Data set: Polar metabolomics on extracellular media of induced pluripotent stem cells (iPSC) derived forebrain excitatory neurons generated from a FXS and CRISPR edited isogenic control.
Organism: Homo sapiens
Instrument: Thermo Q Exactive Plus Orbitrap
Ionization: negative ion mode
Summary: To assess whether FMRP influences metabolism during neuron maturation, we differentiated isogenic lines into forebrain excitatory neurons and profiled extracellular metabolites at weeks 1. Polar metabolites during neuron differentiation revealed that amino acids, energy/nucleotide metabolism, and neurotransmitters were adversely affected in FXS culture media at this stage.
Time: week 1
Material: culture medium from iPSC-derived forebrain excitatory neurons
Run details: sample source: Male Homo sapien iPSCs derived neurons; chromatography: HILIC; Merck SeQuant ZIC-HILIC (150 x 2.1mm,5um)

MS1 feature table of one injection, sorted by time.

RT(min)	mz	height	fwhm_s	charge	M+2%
2.59	141.020	6.5e4	22	-	-
2.59	190.081	6.3e4	17	-	-
2.59	109.003	5.9e4	14	-	-
2.59	113.023	5.7e4	65	-	-
2.59	121.003	4.8e4	14	-	-
2.59	125.071	4.8e4	13	-	-
2.59	103.029	4.4e4	7	-	-
2.59	232.120	3.2e4	4	-	-
2.59	381.204	2.8e4	4	-	-
2.62	867.226	9.0e4	6	-	-
2.62	128.071	6.7e4	26	-	-
2.62	151.039	4.8e4	7	-	-
2.62	99.055	4.7e4	16	-	-
2.62	72.008	4.7e4	10	-	-
2.62	559.992	3.1e4	9	-	-
2.64	137.939	5.2e4	16	-	-
2.64	168.049	5.1e4	9	-	-
2.64	78.955	4.2e4	6	-	-
2.64	99.522	4.1e4	27	-	-
2.65	500.016	3.0e4	46	-	-
2.66	88.577	5.4e4	29	-	-
2.67	398.343	4.2e4	20	-	-
2.67	496.019	3.3e4	32	-	-
2.67	579.129	3.0e4	9	-	-
2.69	180.033	2.1e5	78	-	-
2.69	120.032	5.2e4	9	-	-
2.69	145.059	5.2e4	11	-	-
2.69	168.077	5.1e4	23	-	-
2.69	171.011	3.5e4	6	-	-
2.69	499.015	1.1e5	43	-	-
2.71	178.073	6.5e4	43	-	-
2.71	199.098	6.1e4	19	-	-
2.71	215.105	5.4e4	13	-	-
2.71	163.070	5.1e4	7	-	-
2.71	175.025	4.9e4	14	-	-
2.71	153.066	4.7e4	6	-	-
2.71	175.098	3.9e4	7	-	-
2.71	323.137	3.1e4	7	-	-
2.74	135.038	8.5e4	88	-	-
2.74	170.072	6.1e4	24	-	-
2.74	131.061	5.5e4	7	-	-
2.74	202.109	4.5e4	9	-	-
2.74	71.012	3.9e4	10	-	-
2.76	140.951	2.5e5	16	-	-
2.76	142.948	1.6e5	16	-	-
2.76	371.060	1.3e5	15	1	-
2.76	148.070	7.1e4	26	-	-
2.76	192.077	6.2e4	30	-	-
2.76	104.974	6.1e4	11	-	-
2.76	206.068	5.1e4	16	-	-
2.76	214.092	4.2e4	9	-	-
2.76	103.998	3.9e4	6	-	-
2.78	399.125	9.4e4	18	1	-
2.78	361.065	5.0e4	20	-	-
2.78	166.017	4.9e4	6	-	-
2.81	177.041	1.4e5	167	-	-
2.81	184.097	1.3e5	43	-	-
2.81	240.089	1.1e5	29	-	-
2.81	336.132	9.8e4	23	-	-
2.81	79.956	6.4e4	12	-	-
2.81	186.067	6.2e4	23	-	-
2.81	199.081	6.2e4	55	-	-
2.81	281.116	5.7e4	13	-	-
2.81	182.056	5.3e4	7	-	-
2.81	174.030	5.1e4	16	-	-
2.81	192.089	4.9e4	9	-	-
2.81	192.066	4.5e4	9	-	-
2.81	150.041	3.9e4	7	-	-
2.81	221.068	3.7e4	4	-	-
2.81	234.063	2.9e4	7	-	-
2.83	153.030	1.0e5	173	-	-
2.83	106.036	9.4e4	24	-	-
2.83	215.057	6.9e4	60	-	-
2.83	214.109	6.8e4	23	-	-
2.83	215.068	6.2e4	22	-	-
2.83	116.034	6.1e4	29	-	-
2.83	174.041	6.1e4	22	-	-
2.83	241.120	5.9e4	16	-	-
2.83	217.084	5.6e4	32	-	-
2.83	84.044	5.0e4	7	-	-
2.83	107.060	4.9e4	6	-	-
2.83	208.062	4.8e4	16	-	-
2.83	95.979	4.5e4	14	-	-
2.83	204.052	4.2e4	9	-	-
2.83	99.055	4.0e4	12	-	-
2.83	252.089	3.9e4	16	-	-
2.83	160.087	3.8e4	13	-	-
2.83	103.029	3.6e4	9	-	-
2.83	188.046	3.4e4	7	-	-
2.83	312.122	3.1e4	4	-	-
2.83	247.084	2.9e4	4	-	-
2.86	135.944	1.4e5	166	-	-
2.86	735.227	9.4e4	23	-	-
2.86	819.166	8.7e4	37	-	-
2.86	139.006	6.2e4	27	-	-
2.86	216.052	6.0e4	30	-	-
2.86	153.066	4.4e4	7	-	-
2.86	198.042	3.5e4	10	-	-
2.86	78.956	3.5e4	7	-	-
2.86	372.108	3.2e4	23	-	-
2.88	137.939	7.3e4	62	-	-
2.88	76.987	6.4e4	11	-	-
2.88	164.057	6.2e4	16	-	-
2.88	152.082	5.5e4	10	-	-
2.88	139.061	5.5e4	26	-	-
2.88	127.014	4.5e4	12	-	-
2.88	249.023	3.9e4	11	-	-
2.88	297.111	3.3e4	4	-	-
2.88	305.127	2.9e4	43	-	-
2.90	120.995	2.4e5	49	-	-
2.90	168.049	5.4e4	9	-	-
2.90	151.039	5.4e4	23	-	-
2.91	328.046	7.0e4	44	-	-
2.93	107.037	1.6e5	13	-	-
2.93	165.018	4.9e4	10	-	-
2.93	185.154	3.7e4	6	-	-
2.93	85.039	3.5e4	6	-	-
2.93	163.070	3.5e4	9	-	-
2.93	137.009	3.4e4	7	-	-
2.95	460.062	6.2e4	66	-	-
2.95	157.086	6.1e4	9	-	-
2.95	143.070	5.2e4	16	-	-
2.95	194.905	4.9e4	11	-	-
2.95	206.068	3.2e4	7	-	-
2.98	185.111	8.6e4	206	-	-
2.98	182.963	7.9e4	47	-	-
2.98	158.081	4.8e4	11	-	-
2.98	166.017	4.7e4	7	-	-
2.98	199.098	4.5e4	6	-	-
3.00	398.342	3.0e4	10	-	-
3.02	98.948	6.7e4	7	-	-
3.02	163.112	6.3e4	56	-	-
3.02	128.071	5.8e4	9	-	-
3.02	398.052	5.7e4	20	-	-
3.02	152.057	5.6e4	7	-	-
3.02	90.970	5.5e4	13	-	-
3.02	121.014	4.2e4	6	-	-
3.05	124.062	9.8e4	17	-	-
3.05	136.998	6.4e4	33	-	-
3.05	124.039	5.0e4	9	-	-
3.07	226.084	6.6e4	13	-	-
3.07	145.059	6.5e4	24	-	-
3.07	96.044	6.4e4	89	-	-
3.07	217.084	5.7e4	14	-	-
3.07	201.041	5.4e4	16	-	-
3.07	208.062	5.1e4	6	-	-
3.07	160.087	4.9e4	6	-	-
3.07	258.111	3.2e4	4	-	-
3.07	238.093	2.8e4	4	-	-
3.08	609.175	6.7e4	63	1	-
3.10	97.039	2.5e5	166	-	-
3.10	152.046	2.3e5	101	-	-
3.10	174.066	2.2e5	166	-	-
3.10	191.093	2.2e5	168	-	-
3.10	169.051	2.0e5	156	-	-
3.10	203.093	2.0e5	171	-	-
3.10	139.050	2.0e5	166	-	-
3.10	104.024	1.8e5	22	-	-
3.10	176.082	1.8e5	9	-	-
3.10	151.050	1.7e5	101	-	-
3.10	113.034	1.7e5	143	-	-
3.10	98.035	1.6e5	85	-	-
3.10	140.045	1.6e5	91	-	-
3.10	178.061	1.6e5	91	-	-
3.10	115.050	1.5e5	99	-	-
3.10	176.057	1.4e5	115	-	-
3.10	137.046	1.4e5	53	-	-
3.10	127.050	1.3e5	167	-	-
3.10	115.014	1.3e5	92	-	-
3.10	149.035	1.2e5	79	-	-
3.10	144.019	1.1e5	39	-	-
3.10	137.071	1.1e5	9	-	-
3.10	117.045	1.1e5	167	-	-
3.10	149.054	1.1e5	59	-	-
3.10	201.089	9.7e4	65	-	-
3.10	100.998	9.2e4	23	-	-
3.10	141.066	8.8e4	125	-	-
3.10	141.029	8.1e4	10	-	-
3.10	219.088	8.1e4	13	-	-
3.10	152.082	7.7e4	10	-	-
3.10	126.030	7.2e4	66	-	-
3.10	164.057	7.1e4	10	-	-
3.10	168.041	6.9e4	52	-	-
3.10	176.065	6.6e4	16	-	-
3.10	139.014	6.4e4	14	-	-
3.10	119.048	6.3e4	17	-	-
3.10	125.071	6.3e4	24	-	-
3.10	197.057	6.3e4	14	-	-
3.10	155.045	5.9e4	30	-	-
3.10	107.031	5.9e4	17	-	-
3.10	186.041	5.9e4	30	-	-
3.10	186.067	5.9e4	7	-	-
3.10	176.093	5.8e4	33	-	-
3.10	175.025	5.8e4	16	-	-
3.10	139.061	5.5e4	11	-	-
3.10	148.070	5.4e4	14	-	-
3.10	84.044	5.3e4	11	-	-
3.10	174.086	5.2e4	10	-	-
3.10	153.066	5.2e4	10	-	-
3.10	166.017	4.4e4	11	-	-
